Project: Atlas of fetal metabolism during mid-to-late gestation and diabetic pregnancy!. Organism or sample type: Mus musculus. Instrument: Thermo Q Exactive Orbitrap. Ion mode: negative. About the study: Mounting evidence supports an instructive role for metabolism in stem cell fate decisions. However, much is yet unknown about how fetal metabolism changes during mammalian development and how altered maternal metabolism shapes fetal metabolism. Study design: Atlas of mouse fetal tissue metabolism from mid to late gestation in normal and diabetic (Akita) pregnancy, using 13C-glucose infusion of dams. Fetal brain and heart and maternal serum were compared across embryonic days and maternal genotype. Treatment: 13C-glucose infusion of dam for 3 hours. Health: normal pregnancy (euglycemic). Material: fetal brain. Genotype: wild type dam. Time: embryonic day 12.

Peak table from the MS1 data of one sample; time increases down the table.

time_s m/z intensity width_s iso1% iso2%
287 388.0988 2.2e4 22 - -
287 182.9762 2.2e4 140 - -
287 128.0490 2.1e4 22 - -
287 381.1870 1.9e4 12 - -
287 114.0286 1.9e4 25 - -
287 155.0287 1.7e4 16 - -
287 162.0759 1.6e4 22 - -
287 215.1026 1.5e4 22 - -
287 229.0067 1.5e4 12 - -
290 150.0381 2.0e5 25 - -
290 195.0432 9.6e4 28 - -
290 98.0233 8.9e4 41 - -
290 144.9740 8.6e4 130 - -
290 82.0284 6.6e4 28 - -
290 296.0727 3.6e4 25 - -
290 148.0362 3.0e4 15 - -
290 232.0251 2.6e4 22 - -
290 212.0586 2.5e4 22 - -
290 84.0439 2.2e4 22 - -
290 160.9479 2.2e4 249 - -
290 148.0002 1.7e4 18 - -
290 266.0886 1.6e4 18 - -
290 245.1133 1.4e4 19 - -
290 143.0111 1.4e4 82 - -
294 267.0728 2.2e5 28 14 -
294 139.0135 1.5e5 28 - -
294 182.9877 9.4e4 31 - -
294 244.0308 7.6e4 18 - -
294 188.0351 6.6e4 25 - -
294 291.0826 6.4e4 25 - -
294 283.1326 5.9e4 28 - -
294 104.0339 5.6e4 25 - -
294 146.0505 5.5e4 25 - -
294 182.0115 4.6e4 28 - -
294 168.0265 4.6e4 28 - -
294 148.0912 4.5e4 19 - -
294 134.0808 4.4e4 28 - -
294 100.0389 4.4e4 31 - -
294 148.0222 4.3e4 22 - -
294 146.0493 4.0e4 15 - -
294 265.1220 3.9e4 18 - -
294 203.1109 3.9e4 44 - -
294 390.1147 3.8e4 18 - -
294 185.0282 3.3e4 34 - -
294 147.0416 2.7e4 25 - -
294 319.0758 2.7e4 15 - -
294 95.0043 2.5e4 34 - -
294 146.0689 2.4e4 18 - -
294 143.0448 2.2e4 25 - -
294 266.0620 1.6e4 15 - -
294 155.0596 1.5e4 25 - -
297 183.0295 1.4e5 15 - -
297 74.0233 1.4e5 28 - -
297 322.0078 1.1e5 28 - -
297 192.0322 1.0e5 44 - -
297 293.0983 8.4e4 25 - -
297 148.0894 5.7e4 25 - -
297 237.0542 3.9e4 31 - -
297 95.0236 3.6e4 31 - -
297 144.0744 3.2e4 22 - -
297 320.0613 2.6e4 28 - -
297 380.1301 2.2e4 15 - -
297 252.0174 1.8e4 25 - -
297 137.0230 1.7e4 28 - -
297 86.0233 1.6e4 111 - -
297 312.1113 1.4e4 18 - -
297 317.0995 1.4e4 22 - -
299 203.0663 1.7e5 28 13 -
299 146.0628 8.9e4 22 - -
299 146.0923 8.7e4 15 - -
299 145.9985 8.4e4 19 - -
299 126.9036 8.1e4 25 - -
299 317.9944 6.0e4 34 - -
299 146.0398 4.7e4 18 - -
299 233.0770 3.9e4 34 - -
299 182.9293 3.8e4 361 - -
299 134.0267 3.7e4 22 - -
299 166.1110 2.5e4 34 - -
299 176.0009 2.3e4 18 - -
299 357.1329 2.0e4 22 - -
299 70.0284 1.6e4 15 - -
299 216.0866 1.5e4 44 - -
303 320.1606 1.7e5 19 16 -
303 182.8981 1.3e5 53 - -
303 320.0101 1.0e5 28 - -
303 185.0207 7.6e4 25 - -
303 209.0227 5.1e4 25 - -
303 203.0054 2.9e4 13 - -
303 226.0381 2.3e4 19 - -
303 310.1288 2.1e4 115 - -
303 377.0468 1.9e4 16 - -
303 342.1426 1.8e4 12 - -
303 299.0544 1.8e4 25 - -
303 203.0913 1.8e4 19 - -
303 166.0601 1.7e4 45 - -
303 206.0763 1.7e4 22 - -
306 225.0635 1.8e5 25 13 -
306 102.0182 1.2e5 31 - -
306 140.9849 1.2e5 76 - -
306 182.0558 1.1e5 19 - -
306 414.1694 9.1e4 25 20 -
306 199.0255 5.3e4 16 - -
306 180.0324 5.0e4 25 - -
306 337.0434 4.1e4 28 - -
306 146.0657 4.1e4 22 - -
306 404.1664 4.0e4 44 - -
306 230.1025 3.2e4 28 - -
306 94.9688 3.1e4 73 - -
306 166.0294 3.1e4 213 - -
306 171.0401 2.9e4 54 - -
306 116.0491 2.4e4 19 - -
306 241.0375 2.3e4 25 - -
306 429.1511 2.2e4 67 - -
306 199.0224 1.9e4 16 - -
306 141.0656 1.8e4 13 - -
306 243.0865 1.7e4 114 - -
306 145.0604 1.7e4 37 - -
306 240.0456 1.3e4 22 - -
309 259.1292 1.8e5 31 11 -
309 155.0448 1.5e5 25 - -
309 199.0057 9.1e4 22 - -
309 198.9628 9.0e4 32 - -
309 338.0720 7.7e4 16 - -
309 199.1086 7.6e4 28 - -
309 344.0742 6.7e4 19 - -
309 346.0898 5.3e4 13 - -
309 154.0495 4.4e4 25 - -
309 336.0563 4.2e4 16 - -
309 265.0563 3.3e4 28 - -
309 433.1215 3.1e4 13 - -
309 184.9514 3.0e4 76 - -
309 316.1156 2.9e4 13 - -
309 434.1588 2.7e4 25 - -
309 385.1174 2.4e4 25 - -
309 389.0840 2.3e4 13 - -
309 158.0446 2.1e4 44 - -
309 167.0337 2.0e4 13 - -
309 436.1511 1.9e4 16 - -
309 163.0236 1.5e4 25 - -
312 122.9743 2.0e5 73 - -
312 136.0390 1.3e5 28 - -
312 99.0071 9.4e4 16 - -
312 293.1136 9.3e4 25 20 -
312 161.0077 8.8e4 35 - -
312 158.0274 5.9e4 28 - -
312 298.9556 5.4e4 22 - -
312 425.1084 4.8e4 19 - -
312 242.0427 4.7e4 25 - -
312 225.0331 4.7e4 28 - -
312 137.0342 4.6e4 31 - -
312 302.0143 3.7e4 25 - -
312 80.9729 3.6e4 25 - -
312 373.0532 2.8e4 19 - -
312 422.1423 2.0e4 13 - -
312 78.9572 1.7e4 16 - -
312 261.1489 1.3e4 35 - -
315 399.0814 2.4e5 19 14 -
315 221.0185 2.2e5 28 - -
315 157.0241 1.7e5 28 - -
315 410.1244 1.3e5 28 14 -
315 303.0105 1.3e5 25 - -
315 199.1118 1.0e5 19 - -
315 389.0480 1.0e5 22 15 -
315 421.0634 8.4e4 19 - -
315 380.9876 8.0e4 25 - -
315 199.0461 7.1e4 28 - -
315 199.0657 6.9e4 25 - -
315 113.0341 4.6e4 28 - -
315 317.0176 4.6e4 19 - -
315 199.0443 4.5e4 32 - -
315 390.0794 4.3e4 25 - -
315 450.9789 4.2e4 25 - -
315 420.1266 4.0e4 25 - -
315 236.9925 2.4e4 22 - -
315 443.0453 2.0e4 13 - -
315 379.9912 1.8e4 19 - -
315 330.9897 1.4e4 19 - -
318 265.0088 4.5e4 28 - -
318 363.1051 3.5e4 22 - -
318 388.0802 3.2e4 22 - -
318 365.0350 3.1e4 41 - -
318 261.0115 3.0e4 25 - -
318 159.0310 2.9e4 25 - -
318 191.0374 2.7e4 35 - -
318 381.0299 2.3e4 48 - -
318 121.0492 2.0e4 22 - -
318 326.9830 1.8e4 13 - -
318 315.0019 1.8e4 19 - -
318 127.0750 1.8e4 111 - -
318 442.1220 1.7e4 13 - -
318 77.0130 1.6e4 53 - -
318 134.9597 1.4e4 41 - -
318 632.1708 1.4e4 37 - -
321 371.9733 1.1e5 32 - -
321 191.0491 9.9e4 22 - -
321 191.0904 9.5e4 9 - -
321 191.0113 7.4e4 32 - -
321 199.0698 5.8e4 34 - -
321 391.0317 5.6e4 16 - -
321 129.0567 4.8e4 32 - -
